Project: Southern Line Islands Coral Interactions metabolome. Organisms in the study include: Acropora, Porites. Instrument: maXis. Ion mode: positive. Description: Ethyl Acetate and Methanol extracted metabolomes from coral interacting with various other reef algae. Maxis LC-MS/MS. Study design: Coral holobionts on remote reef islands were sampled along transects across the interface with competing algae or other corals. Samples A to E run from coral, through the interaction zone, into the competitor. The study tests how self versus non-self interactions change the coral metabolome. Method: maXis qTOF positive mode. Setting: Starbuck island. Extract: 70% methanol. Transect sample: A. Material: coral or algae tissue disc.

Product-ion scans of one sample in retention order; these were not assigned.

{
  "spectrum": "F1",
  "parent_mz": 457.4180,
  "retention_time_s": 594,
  "m_z": [124.0903, 137.1361, 150.1355, 151.1419, 162.9730, 195.0953, 207.1409, 210.1250, 233.0917, 235.0924, 256.1874, 305.2095, 307.1424, 401.1953, 424.2841, 437.2799, 441.2762, 454.4853, 454.5335, 455.2642, 455.3895, 455.7761],
  "intensity": [70, 79, 67, 64, 100, 67, 63, 64, 71, 61, 79, 63, 61, 64, 63, 69, 64, 64, 64, 67, 63, 84]
}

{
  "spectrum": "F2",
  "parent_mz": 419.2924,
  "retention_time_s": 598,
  "m_z": [107.0837, 130.0239, 149.0254, 149.0934, 155.1120, 165.0477, 191.0740, 199.0965, 207.1007, 207.1353, 217.9958, 223.0885, 229.1189, 251.1205, 318.1643, 319.1378, 335.2038, 357.2513, 371.1873, 399.3458, 417.2007, 417.2567],
  "intensity": [82, 78, 75, 83, 82, 75, 88, 77, 75, 82, 73, 72, 85, 72, 72, 73, 75, 73, 77, 73, 75, 100]
}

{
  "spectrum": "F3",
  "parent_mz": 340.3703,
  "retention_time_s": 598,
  "m_z": [102.0914, 105.0748, 107.9692, 114.1329, 116.1072, 120.0552, 130.1284, 136.0057, 137.0988, 144.1350, 151.1077, 163.1458, 175.9936, 186.0861, 192.0603, 200.1878, 202.0875, 215.2101, 284.3002, 298.3429, 338.2792, 338.3460],
  "intensity": [84, 64, 47, 64, 100, 47, 65, 48, 65, 52, 49, 49, 51, 51, 55, 55, 65, 58, 58, 55, 52, 57]
}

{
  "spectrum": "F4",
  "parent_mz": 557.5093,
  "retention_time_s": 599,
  "m_z": [107.9671, 133.1036, 155.1146, 171.1167, 189.0546, 215.1174, 217.9195, 226.9485, 285.0289, 293.1267, 295.1714, 301.1617, 423.2926, 458.4698, 498.2766, 499.2927, 499.4421, 536.4437, 555.3401, 555.4171, 555.4661, 555.6589],
  "intensity": [21, 23, 23, 20, 20, 33, 21, 45, 23, 24, 24, 21, 22, 26, 25, 40, 30, 26, 41, 46, 100, 22]
}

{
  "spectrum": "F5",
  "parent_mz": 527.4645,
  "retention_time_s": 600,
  "m_z": [109.0991, 124.1190, 137.0939, 139.0280, 177.0511, 226.9610, 282.3365, 323.0964, 361.2687, 362.3249, 385.3699, 395.2447, 462.4367, 480.5078, 490.3142, 507.5140, 524.3173, 524.5741, 525.2474, 525.2935, 525.4227, 525.8472],
  "intensity": [36, 36, 45, 45, 46, 37, 36, 45, 36, 40, 44, 47, 48, 47, 41, 37, 40, 72, 49, 62, 100, 39]
}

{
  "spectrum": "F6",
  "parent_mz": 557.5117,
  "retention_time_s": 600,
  "m_z": [97.0644, 109.1074, 124.1190, 125.0952, 127.0049, 136.1123, 158.9613, 179.0616, 216.9266, 226.9482, 268.2987, 315.1570, 333.2058, 357.1870, 403.8524, 433.3549, 486.4172, 538.0003, 554.3760, 554.8696, 555.4044, 555.4676],
  "intensity": [34, 34, 31, 37, 47, 36, 55, 36, 38, 81, 36, 32, 42, 32, 34, 35, 33, 38, 59, 96, 71, 100]
}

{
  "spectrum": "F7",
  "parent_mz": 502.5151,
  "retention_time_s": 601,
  "m_z": [117.0882, 135.0440, 158.9643, 167.0661, 195.1063, 198.1119, 235.1349, 247.1790, 248.1437, 251.1343, 298.9204, 357.2324, 367.2060, 375.3246, 389.1812, 447.3338, 460.4105, 485.3846, 488.3377, 499.3762, 500.3675, 500.5186],
  "intensity": [41, 45, 79, 40, 41, 41, 44, 40, 40, 50, 46, 40, 41, 64, 41, 57, 42, 62, 46, 61, 61, 100]
}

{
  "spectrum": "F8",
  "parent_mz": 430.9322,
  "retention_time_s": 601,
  "m_z": [90.9745, 113.0552, 158.9638, 161.0146, 188.1360, 223.0913, 226.9503, 255.1147, 279.1220, 279.1552, 306.7724, 321.1497, 328.3518, 331.1782, 331.2108, 371.1796, 373.2357, 422.7150, 429.2218, 429.2676, 429.3020, 429.3553],
  "intensity": [40, 28, 100, 29, 35, 30, 38, 31, 28, 27, 39, 29, 27, 31, 28, 32, 35, 33, 52, 34, 43, 31]
}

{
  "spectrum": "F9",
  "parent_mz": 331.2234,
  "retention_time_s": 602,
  "m_z": [94.9563, 121.0976, 122.0325, 123.0415, 132.0791, 164.1029, 166.1310, 175.0363, 177.1280, 187.1871, 197.1047, 259.2065, 261.1520, 270.2160, 273.1522, 275.1393, 329.1963],
  "intensity": [63, 67, 52, 38, 70, 63, 68, 100, 42, 47, 58, 58, 58, 68, 57, 80, 78]
}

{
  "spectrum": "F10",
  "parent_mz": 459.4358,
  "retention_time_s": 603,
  "m_z": [122.1028, 139.0774, 147.0469, 191.1785, 193.0855, 259.1169, 261.1457, 288.9026, 291.2281, 323.1360, 347.1402, 361.2614, 375.2422, 389.2491, 399.3218, 401.3047, 441.3344, 457.2113, 457.2599, 457.3278, 457.3909, 457.4361],
  "intensity": [46, 42, 48, 41, 45, 43, 42, 53, 46, 42, 41, 46, 43, 46, 41, 56, 46, 53, 54, 66, 60, 100]
}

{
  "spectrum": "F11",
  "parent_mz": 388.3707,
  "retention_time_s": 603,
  "m_z": [164.1081, 177.1281, 181.0434, 184.8824, 197.1383, 203.1015, 211.0925, 212.9647, 213.1099, 217.9722, 240.1700, 241.1271, 266.1483, 305.0771, 317.2064, 318.2103, 321.1462, 331.2057, 334.7483, 350.3442, 361.2349, 386.2663],
  "intensity": [57, 68, 65, 69, 68, 57, 62, 63, 68, 82, 77, 69, 60, 74, 65, 83, 65, 66, 69, 82, 60, 100]
}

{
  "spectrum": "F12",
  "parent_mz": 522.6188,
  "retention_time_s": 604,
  "m_z": [109.1025, 109.1344, 158.9652, 184.8911, 199.0682, 209.0757, 233.2250, 238.0737, 239.2483, 252.8770, 256.2634, 282.3193, 459.4026, 480.5168, 481.5032, 505.4778, 506.5412, 519.3496, 519.5663, 520.3497, 520.3978, 520.5715],
  "intensity": [49, 48, 42, 54, 49, 66, 47, 64, 42, 63, 44, 81, 49, 69, 50, 44, 46, 51, 81, 55, 100, 52]
}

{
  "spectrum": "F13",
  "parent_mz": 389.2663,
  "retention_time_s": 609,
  "m_z": [107.0879, 112.0334, 136.1149, 178.9874, 221.1191, 226.2510, 237.8287, 251.1189, 252.9769, 273.1394, 289.1331, 303.7891, 315.1505, 317.0366, 330.1689, 331.1858, 334.1409, 373.3573, 375.2442, 387.2146, 387.2394, 387.2794],
  "intensity": [67, 80, 64, 53, 64, 71, 60, 70, 56, 54, 54, 64, 57, 67, 60, 67, 70, 61, 63, 71, 100, 54]
}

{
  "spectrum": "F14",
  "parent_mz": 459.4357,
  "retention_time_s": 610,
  "m_z": [53.9988, 121.1019, 123.0361, 150.9974, 187.8357, 189.0433, 203.1099, 226.9576, 237.1096, 262.1500, 282.2864, 315.1676, 319.2157, 337.1581, 401.2728, 403.2840, 415.3567, 445.2145, 457.2971, 457.3263, 457.3546, 457.4026],
  "intensity": [54, 65, 65, 72, 60, 68, 56, 67, 100, 54, 53, 60, 55, 60, 66, 65, 67, 61, 75, 86, 87, 67]
}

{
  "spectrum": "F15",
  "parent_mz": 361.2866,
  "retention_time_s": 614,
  "m_z": [90.9751, 104.9664, 111.0765, 121.1040, 146.0683, 153.0881, 158.9659, 163.0818, 188.1001, 195.0642, 221.0799, 255.1524, 268.3017, 275.1131, 276.2029, 303.1987, 305.1704, 329.1921, 344.2974, 359.1604, 359.2213, 359.2561],
  "intensity": [73, 32, 30, 35, 51, 35, 34, 30, 45, 35, 40, 44, 36, 38, 34, 33, 31, 36, 32, 40, 100, 63]
}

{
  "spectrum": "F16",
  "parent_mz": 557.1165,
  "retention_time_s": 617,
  "m_z": [125.0234, 145.0963, 158.9657, 189.0930, 216.9196, 226.9506, 254.2862, 347.2150, 352.9018, 362.9240, 371.2837, 375.2983, 387.2995, 389.4686, 421.0438, 485.3767, 531.8240, 542.3870, 554.3718, 554.5856, 555.3586, 555.4705],
  "intensity": [29, 32, 27, 29, 29, 96, 29, 29, 49, 29, 33, 29, 27, 29, 30, 27, 35, 30, 66, 27, 62, 100]
}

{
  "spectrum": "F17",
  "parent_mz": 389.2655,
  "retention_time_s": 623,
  "m_z": [70.8945, 169.0969, 172.1204, 184.8851, 188.9823, 193.0572, 209.0817, 234.1167, 251.1249, 257.1630, 261.1495, 263.7800, 275.1031, 277.1735, 287.1529, 293.1366, 319.1412, 319.2337, 327.1555, 333.1625, 347.2923, 387.2400],
  "intensity": [53, 51, 54, 54, 56, 61, 56, 54, 56, 53, 53, 51, 52, 53, 51, 52, 56, 52, 52, 52, 54, 100]
}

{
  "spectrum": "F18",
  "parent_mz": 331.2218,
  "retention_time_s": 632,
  "m_z": [109.1016, 128.9553, 189.1143, 191.0663, 193.0799, 194.1156, 195.0930, 213.1019, 215.1230, 218.1022, 219.2412, 240.2673, 254.1596, 261.1368, 263.1896, 271.0945, 276.9988, 302.1925, 313.1861, 316.1978, 325.2011, 329.1840],
  "intensity": [45, 49, 51, 60, 39, 47, 44, 49, 52, 53, 52, 51, 45, 44, 40, 47, 28, 57, 49, 29, 39, 100]
}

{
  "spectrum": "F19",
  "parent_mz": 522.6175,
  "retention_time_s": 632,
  "m_z": [158.9644, 161.1238, 184.8938, 193.1264, 195.1013, 221.1225, 224.0771, 236.1409, 237.1084, 254.2793, 282.3173, 312.3624, 353.2646, 386.2666, 461.2884, 466.2986, 481.2466, 519.4364, 519.5792, 520.2929, 520.5343, 520.5800],
  "intensity": [59, 33, 30, 31, 31, 28, 30, 31, 31, 32, 72, 31, 32, 33, 45, 31, 30, 29, 40, 30, 34, 100]
}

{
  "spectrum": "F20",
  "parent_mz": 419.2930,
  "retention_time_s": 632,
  "m_z": [112.0778, 161.1112, 166.0931, 173.1382, 208.1136, 209.0778, 209.2148, 221.1491, 281.1617, 305.2067, 306.3657, 323.1799, 331.1829, 332.2269, 333.2035, 343.1921, 349.2211, 361.2387, 371.2452, 417.2305, 417.2582, 417.2939],
  "intensity": [39, 39, 37, 33, 39, 70, 43, 37, 37, 33, 48, 33, 34, 35, 35, 34, 48, 49, 47, 44, 100, 87]
}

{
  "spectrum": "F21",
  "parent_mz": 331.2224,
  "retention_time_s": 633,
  "m_z": [57.0132, 121.0999, 163.1025, 163.1254, 181.1479, 183.0629, 184.1147, 188.0405, 240.2719, 273.1703, 285.2069, 329.1531, 329.1840],
  "intensity": [79, 60, 88, 69, 87, 81, 63, 62, 100, 46, 56, 58, 46]
}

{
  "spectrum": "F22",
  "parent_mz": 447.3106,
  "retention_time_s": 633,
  "m_z": [90.9765, 121.0648, 178.9915, 179.1071, 206.0966, 207.1038, 211.0954, 227.9575, 278.1752, 291.1500, 307.1383, 331.2653, 333.1989, 333.2862, 359.2612, 375.2439, 385.3107, 387.2794, 445.2463, 445.2851, 445.3301, 445.3535],
  "intensity": [38, 32, 38, 36, 40, 33, 33, 32, 36, 35, 35, 38, 35, 32, 52, 32, 34, 60, 32, 67, 100, 96]
}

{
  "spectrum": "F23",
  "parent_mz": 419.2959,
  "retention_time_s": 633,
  "m_z": [123.0416, 143.0606, 153.0565, 156.0778, 177.0937, 205.1319, 207.1322, 208.0585, 219.1021, 220.1640, 237.1119, 265.1849, 278.1155, 293.1322, 317.1320, 321.2034, 349.0490, 357.2387, 365.1533, 417.2495, 417.2969, 417.3959],
  "intensity": [63, 78, 65, 73, 65, 75, 75, 81, 68, 69, 68, 88, 66, 100, 69, 66, 79, 79, 78, 90, 68, 75]
}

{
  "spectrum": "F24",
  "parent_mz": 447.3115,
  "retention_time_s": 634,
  "m_z": [123.0387, 158.9604, 163.0657, 173.0372, 186.0551, 188.9831, 285.1649, 291.1076, 296.7515, 335.1254, 343.2888, 348.2072, 350.1970, 360.1783, 363.7036, 371.2159, 399.2310, 403.3228, 431.2812, 445.2758, 445.3210, 445.3627],
  "intensity": [81, 81, 44, 44, 44, 42, 45, 38, 41, 46, 45, 40, 44, 42, 44, 40, 61, 38, 40, 66, 100, 81]
}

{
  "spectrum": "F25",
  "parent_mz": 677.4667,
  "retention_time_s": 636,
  "m_z": [123.1140, 155.1164, 178.0956, 205.0941, 225.1466, 226.9475, 251.1998, 252.2008, 270.9747, 320.1401, 326.1832, 391.2953, 461.2251, 569.3173, 607.3691, 612.4960, 616.4825, 618.4360, 621.5533, 673.4706, 673.5578, 675.5918],
  "intensity": [67, 75, 77, 68, 67, 84, 69, 63, 63, 63, 75, 91, 64, 67, 63, 100, 75, 67, 63, 89, 96, 79]
}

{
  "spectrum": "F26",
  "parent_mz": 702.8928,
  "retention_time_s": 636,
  "m_z": [158.9647, 216.9207, 225.1107, 226.9500, 227.9516, 243.0122, 261.1062, 265.1386, 293.1970, 299.0124, 321.1344, 362.9234, 430.9088, 494.5626, 554.8687, 603.4106, 671.3826, 682.8001, 699.5474, 699.7495, 700.6149, 700.7186],
  "intensity": [10, 10, 7, 100, 16, 7, 7, 7, 6, 12, 7, 23, 9, 8, 7, 7, 10, 7, 18, 8, 14, 7]
}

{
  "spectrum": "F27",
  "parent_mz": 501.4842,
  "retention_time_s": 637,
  "m_z": [111.0078, 123.1170, 158.9636, 159.9737, 163.0724, 201.1242, 207.0525, 213.1628, 216.9279, 220.1675, 226.9526, 263.1540, 327.1672, 332.1796, 363.1298, 375.3314, 415.3203, 417.3578, 463.8776, 498.5720, 499.4480, 499.5094],
  "intensity": [20, 21, 100, 24, 22, 20, 21, 22, 20, 20, 47, 20, 23, 21, 23, 26, 24, 20, 24, 71, 75, 37]
}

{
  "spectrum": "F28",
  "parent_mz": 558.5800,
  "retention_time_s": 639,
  "m_z": [158.9628, 216.9202, 217.1948, 226.9524, 233.0953, 245.1219, 263.1264, 275.0808, 277.1379, 279.0929, 284.8716, 345.2562, 429.3386, 432.2841, 471.4120, 474.4180, 476.7662, 489.2941, 501.3915, 555.2878, 555.3862, 555.5013],
  "intensity": [48, 52, 46, 100, 48, 37, 41, 38, 59, 44, 40, 37, 43, 38, 60, 39, 37, 40, 52, 44, 56, 71]
}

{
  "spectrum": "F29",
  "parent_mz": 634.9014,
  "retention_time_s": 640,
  "m_z": [93.8677, 155.0576, 158.9618, 226.9538, 231.1057, 253.1067, 267.1920, 335.1057, 360.9328, 361.2997, 362.9286, 397.4313, 501.4576, 515.4825, 573.3923, 588.3538, 598.9040, 631.4839, 631.5453, 632.4525, 632.5234, 632.6008],
  "intensity": [6, 6, 12, 100, 6, 6, 6, 6, 6, 7, 12, 6, 7, 6, 6, 7, 6, 10, 7, 7, 7, 8]
}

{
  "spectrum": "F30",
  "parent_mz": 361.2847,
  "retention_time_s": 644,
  "m_z": [80.0140, 90.9768, 123.0840, 147.1151, 154.1226, 158.9631, 164.0756, 188.9950, 191.1050, 203.0343, 219.1335, 221.1197, 226.9485, 235.1298, 243.8462, 259.1563, 263.1769, 273.1698, 292.2287, 303.1576, 303.1820, 316.1875],
  "intensity": [34, 29, 31, 38, 26, 100, 37, 44, 27, 26, 40, 30, 59, 43, 49, 44, 53, 28, 32, 67, 37, 31]
}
